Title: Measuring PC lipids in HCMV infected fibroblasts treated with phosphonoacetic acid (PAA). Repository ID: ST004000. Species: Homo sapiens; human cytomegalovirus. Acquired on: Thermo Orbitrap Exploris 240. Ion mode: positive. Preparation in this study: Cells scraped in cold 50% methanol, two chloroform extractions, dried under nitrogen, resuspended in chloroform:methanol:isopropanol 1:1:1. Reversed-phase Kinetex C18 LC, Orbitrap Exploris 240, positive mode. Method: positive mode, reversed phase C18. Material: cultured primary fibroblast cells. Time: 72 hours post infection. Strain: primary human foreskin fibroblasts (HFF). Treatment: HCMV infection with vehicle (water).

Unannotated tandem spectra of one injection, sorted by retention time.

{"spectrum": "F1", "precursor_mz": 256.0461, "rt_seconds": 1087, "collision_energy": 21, "peaks": [[125.107,122],[194.009,641],[256.046,999]]}

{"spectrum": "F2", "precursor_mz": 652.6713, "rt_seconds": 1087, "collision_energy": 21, "peaks": [[88.112,999],[101.929,148],[116.021,192],[261.310,160],[480.681,155],[571.524,157],[593.686,158]]}

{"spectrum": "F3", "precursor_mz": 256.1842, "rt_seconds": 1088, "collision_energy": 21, "peaks": [[125.107,6],[157.080,6],[194.009,41],[256.184,999]]}

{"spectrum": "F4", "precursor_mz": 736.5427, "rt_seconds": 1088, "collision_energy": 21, "peaks": [[203.085,140],[372.203,31],[375.266,33],[473.842,33],[495.265,48],[542.551,30],[551.327,93],[607.393,141],[663.452,117],[736.542,999]]}

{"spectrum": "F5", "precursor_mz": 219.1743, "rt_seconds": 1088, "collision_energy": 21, "peaks": [[217.089,22],[219.174,999]]}

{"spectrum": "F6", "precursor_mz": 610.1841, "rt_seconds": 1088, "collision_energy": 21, "peaks": [[89.985,125],[131.909,122],[239.094,198],[299.062,149],[355.070,866],[371.100,132],[424.251,137],[537.535,237],[610.185,999]]}

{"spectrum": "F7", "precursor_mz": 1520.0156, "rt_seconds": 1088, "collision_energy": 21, "peaks": [[205.853,952],[290.445,798],[301.258,799],[366.178,999],[552.904,861],[729.099,843],[796.980,778],[876.902,970]]}

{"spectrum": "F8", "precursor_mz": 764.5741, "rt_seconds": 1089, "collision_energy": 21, "peaks": [[102.128,999],[764.574,360]]}

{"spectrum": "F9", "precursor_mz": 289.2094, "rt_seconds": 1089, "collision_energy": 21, "peaks": [[61.044,89],[76.918,108],[88.112,999],[108.035,99],[275.986,90]]}

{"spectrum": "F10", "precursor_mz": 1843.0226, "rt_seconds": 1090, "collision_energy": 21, "peaks": [[167.782,849],[226.738,919],[236.991,774],[256.754,846],[911.028,956],[1283.055,999],[1518.338,975]]}

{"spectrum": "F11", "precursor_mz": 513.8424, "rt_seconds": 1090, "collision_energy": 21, "peaks": [[163.163,690],[363.791,761],[369.079,714],[408.789,765],[471.795,999],[491.089,652]]}

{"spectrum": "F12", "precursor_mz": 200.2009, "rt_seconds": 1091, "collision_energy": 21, "peaks": [[140.143,330],[200.201,999]]}

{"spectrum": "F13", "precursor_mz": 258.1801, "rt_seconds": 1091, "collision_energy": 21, "peaks": [[70.892,32],[106.030,32],[127.826,32],[143.891,33],[196.005,58],[237.043,36],[258.179,999]]}

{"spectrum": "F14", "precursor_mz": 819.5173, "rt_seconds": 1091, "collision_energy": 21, "peaks": [[87.556,605],[156.175,999],[320.184,505],[597.173,586]]}

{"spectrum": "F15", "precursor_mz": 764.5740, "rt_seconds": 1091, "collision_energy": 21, "peaks": [[102.128,999],[103.131,291],[153.096,149],[166.113,151],[232.110,170],[243.170,166],[409.453,153]]}

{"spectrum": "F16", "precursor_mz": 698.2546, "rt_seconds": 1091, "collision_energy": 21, "peaks": [[102.128,409],[196.163,295],[221.085,392],[225.042,407],[239.095,607],[295.104,550],[369.123,584],[376.081,239],[698.256,999]]}

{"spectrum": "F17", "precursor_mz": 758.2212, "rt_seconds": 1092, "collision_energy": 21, "peaks": [[239.095,87],[281.051,135],[299.062,360],[341.017,101],[355.070,121],[359.028,154],[415.035,126],[429.089,119],[503.107,116],[758.221,999]]}

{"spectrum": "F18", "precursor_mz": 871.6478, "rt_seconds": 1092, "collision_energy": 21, "peaks": [[135.026,125],[144.982,128],[209.201,999],[212.928,125],[376.952,124],[471.349,140],[700.938,126],[850.183,159],[871.645,255]]}

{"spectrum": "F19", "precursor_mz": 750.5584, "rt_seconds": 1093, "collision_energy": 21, "peaks": [[88.112,999],[750.559,580]]}

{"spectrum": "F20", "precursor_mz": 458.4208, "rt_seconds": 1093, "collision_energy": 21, "peaks": [[74.878,714],[88.112,999],[267.834,722],[373.243,754],[447.016,900]]}

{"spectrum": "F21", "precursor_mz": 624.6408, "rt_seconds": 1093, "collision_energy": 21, "peaks": [[88.112,999],[127.965,134],[162.872,130],[280.803,131],[345.932,139],[436.864,132],[454.146,136],[513.257,411],[566.570,231],[569.318,201]]}

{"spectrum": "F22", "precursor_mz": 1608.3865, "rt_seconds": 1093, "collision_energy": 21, "peaks": [[165.083,732],[416.919,698],[502.077,696],[522.885,843],[547.741,654],[656.034,725],[912.944,772],[1185.963,999],[1293.725,833]]}

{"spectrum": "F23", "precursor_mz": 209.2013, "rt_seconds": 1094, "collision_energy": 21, "peaks": [[149.023,44],[209.201,999]]}

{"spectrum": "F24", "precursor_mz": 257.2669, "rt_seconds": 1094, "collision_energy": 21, "peaks": [[125.107,9],[145.975,8],[154.031,8],[195.013,21],[196.005,14],[197.250,9],[257.267,999]]}

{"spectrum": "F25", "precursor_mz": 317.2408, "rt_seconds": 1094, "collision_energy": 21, "peaks": [[53.914,86],[53.953,82],[64.037,89],[77.036,78],[102.128,999],[234.788,88],[306.709,98],[311.725,81]]}

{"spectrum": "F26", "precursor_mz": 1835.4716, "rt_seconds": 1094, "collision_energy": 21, "peaks": [[272.859,754],[280.812,780],[464.726,791],[483.808,794],[647.768,813],[726.938,999],[1558.767,755],[1564.134,732],[1736.346,792],[1757.480,783]]}

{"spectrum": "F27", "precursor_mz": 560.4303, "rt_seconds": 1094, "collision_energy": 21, "peaks": [[72.017,468],[94.033,492],[95.104,510],[170.154,999],[280.800,521],[312.022,468],[325.932,478],[404.953,538]]}

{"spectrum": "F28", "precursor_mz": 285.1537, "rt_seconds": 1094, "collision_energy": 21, "peaks": [[104.127,151],[116.966,565],[159.013,719],[168.207,192],[200.130,152],[201.060,358],[230.133,154],[241.091,318],[243.107,927],[285.154,999]]}

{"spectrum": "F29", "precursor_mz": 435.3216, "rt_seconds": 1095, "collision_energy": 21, "peaks": [[58.961,202],[175.101,220],[175.916,217],[204.134,217],[275.065,237],[435.325,999]]}

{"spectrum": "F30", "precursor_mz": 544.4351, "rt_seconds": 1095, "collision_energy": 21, "peaks": [[64.908,446],[67.044,444],[88.105,609],[102.128,744],[108.867,581],[227.083,999],[354.956,510],[364.102,488]]}

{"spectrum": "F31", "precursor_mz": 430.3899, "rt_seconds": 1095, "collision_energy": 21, "peaks": [[55.046,85],[60.081,247],[64.977,135],[107.119,79],[158.964,999],[192.225,87],[195.121,97],[360.029,131],[430.389,206]]}

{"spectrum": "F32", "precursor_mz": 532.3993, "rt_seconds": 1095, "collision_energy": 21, "peaks": [[86.953,307],[142.123,999],[295.964,323],[527.270,298]]}

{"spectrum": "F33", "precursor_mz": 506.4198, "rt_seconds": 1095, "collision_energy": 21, "peaks": [[80.009,999],[112.111,953],[278.935,980],[334.339,932],[355.217,899],[386.372,972],[504.497,899]]}

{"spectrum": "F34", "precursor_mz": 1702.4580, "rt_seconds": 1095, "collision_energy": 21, "peaks": [[225.089,735],[347.036,755],[1318.553,999],[1586.483,824]]}

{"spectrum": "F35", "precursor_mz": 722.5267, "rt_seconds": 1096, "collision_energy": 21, "peaks": [[162.170,25],[212.965,27],[320.759,24],[487.459,28],[495.266,70],[551.328,191],[574.701,27],[607.390,231],[663.453,307],[722.527,999]]}

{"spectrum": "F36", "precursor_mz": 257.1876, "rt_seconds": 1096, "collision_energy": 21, "peaks": [[65.022,9],[161.212,8],[195.013,19],[196.006,10],[257.188,999]]}

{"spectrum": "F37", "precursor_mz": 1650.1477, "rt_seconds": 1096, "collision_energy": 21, "peaks": [[155.229,775],[164.171,722],[166.762,735],[178.320,854],[203.969,831],[234.474,862],[842.282,921],[1293.022,999]]}

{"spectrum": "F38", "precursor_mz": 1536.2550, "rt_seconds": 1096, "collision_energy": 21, "peaks": [[220.542,849],[291.907,777],[293.721,792],[369.465,999],[379.179,991],[383.340,914],[497.211,863],[543.371,871],[701.416,894],[1229.401,811]]}

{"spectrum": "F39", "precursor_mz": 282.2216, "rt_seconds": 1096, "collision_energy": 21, "peaks": [[56.994,35],[67.995,36],[73.079,37],[81.042,36],[81.980,38],[82.895,39],[157.926,36],[282.222,999]]}

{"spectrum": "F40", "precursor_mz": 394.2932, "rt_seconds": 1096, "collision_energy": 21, "peaks": [[85.121,341],[151.028,375],[209.118,999],[284.312,350],[343.421,372],[394.296,421]]}

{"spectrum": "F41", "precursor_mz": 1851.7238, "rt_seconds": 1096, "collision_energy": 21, "peaks": [[223.024,970],[298.746,885],[665.088,817],[869.578,896],[1063.258,885],[1286.516,919],[1484.080,920],[1542.688,999]]}

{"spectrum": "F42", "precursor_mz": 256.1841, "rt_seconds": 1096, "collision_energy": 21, "peaks": [[88.076,5],[125.107,10],[194.009,47],[256.184,999]]}

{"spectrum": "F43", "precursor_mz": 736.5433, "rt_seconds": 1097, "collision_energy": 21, "peaks": [[170.027,29],[192.061,27],[318.238,31],[495.265,32],[551.328,101],[596.967,30],[607.392,143],[663.453,115],[736.543,999]]}

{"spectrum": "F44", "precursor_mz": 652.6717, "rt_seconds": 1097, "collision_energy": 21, "peaks": [[88.112,999],[190.085,72],[213.132,70],[299.302,89],[306.976,70],[652.672,305]]}

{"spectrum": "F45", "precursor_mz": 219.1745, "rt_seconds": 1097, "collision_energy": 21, "peaks": [[81.088,27],[147.907,23],[177.090,39],[194.069,26],[219.174,999]]}

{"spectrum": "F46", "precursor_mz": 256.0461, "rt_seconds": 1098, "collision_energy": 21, "peaks": [[88.076,94],[125.107,120],[194.009,626],[256.046,999]]}

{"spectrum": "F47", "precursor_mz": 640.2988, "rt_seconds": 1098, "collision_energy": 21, "peaks": [[96.012,127],[102.128,999],[103.131,193],[273.950,132],[300.327,127],[338.893,129],[411.422,131],[434.872,134],[458.465,133],[566.570,158]]}

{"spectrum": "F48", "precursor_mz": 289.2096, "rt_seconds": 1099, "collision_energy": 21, "peaks": [[58.939,131],[72.050,124],[88.112,999],[114.920,116],[256.069,121],[262.998,110]]}

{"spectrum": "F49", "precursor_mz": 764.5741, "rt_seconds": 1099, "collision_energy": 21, "peaks": [[102.128,999],[764.574,331]]}

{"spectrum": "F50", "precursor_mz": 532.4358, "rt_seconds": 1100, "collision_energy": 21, "peaks": [[142.123,999],[191.225,416],[247.742,389],[262.151,390],[277.193,299],[342.373,350],[344.869,303]]}

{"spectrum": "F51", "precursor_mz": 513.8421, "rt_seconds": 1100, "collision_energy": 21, "peaks": [[105.888,189],[121.997,188],[150.049,185],[194.876,189],[203.085,999],[408.787,263],[471.798,224]]}

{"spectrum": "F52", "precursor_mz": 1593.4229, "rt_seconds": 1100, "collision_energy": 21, "peaks": [[154.333,950],[187.727,829],[197.685,978],[197.846,895],[225.916,880],[864.259,918],[1316.992,999]]}

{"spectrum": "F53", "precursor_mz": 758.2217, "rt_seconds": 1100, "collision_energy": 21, "peaks": [[221.085,74],[281.051,144],[299.062,240],[341.018,69],[355.070,101],[359.028,143],[415.036,120],[429.088,105],[503.106,88],[758.221,999]]}

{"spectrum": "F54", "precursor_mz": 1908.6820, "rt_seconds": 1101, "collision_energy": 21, "peaks": [[169.181,847],[245.691,803],[281.751,790],[1007.955,814],[1110.945,754],[1362.857,999],[1814.097,963]]}

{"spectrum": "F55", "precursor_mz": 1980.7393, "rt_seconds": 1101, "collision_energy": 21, "peaks": [[153.021,899],[157.080,886],[195.217,864],[238.156,877],[250.491,884],[401.890,999],[684.859,938],[800.167,981],[1307.154,963],[1633.386,933]]}

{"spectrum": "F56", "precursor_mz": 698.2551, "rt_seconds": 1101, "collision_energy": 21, "peaks": [[102.128,681],[164.081,340],[225.042,455],[239.094,536],[283.287,357],[295.103,673],[369.122,661],[444.163,350],[602.601,340],[698.256,999]]}

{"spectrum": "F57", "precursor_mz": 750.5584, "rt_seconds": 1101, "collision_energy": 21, "peaks": [[88.112,999],[203.085,22],[750.558,567]]}

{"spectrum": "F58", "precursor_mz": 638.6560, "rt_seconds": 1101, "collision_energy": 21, "peaks": [[102.128,999],[459.734,55],[537.537,143],[565.566,115],[638.656,234]]}

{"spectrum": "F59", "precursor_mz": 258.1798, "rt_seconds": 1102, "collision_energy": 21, "peaks": [[77.046,33],[196.005,87],[234.999,30],[258.179,999]]}

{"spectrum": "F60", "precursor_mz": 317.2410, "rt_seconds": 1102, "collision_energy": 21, "peaks": [[57.836,77],[76.370,84],[85.137,73],[96.930,69],[102.128,999],[129.506,94],[132.253,70],[210.581,70],[253.527,75]]}
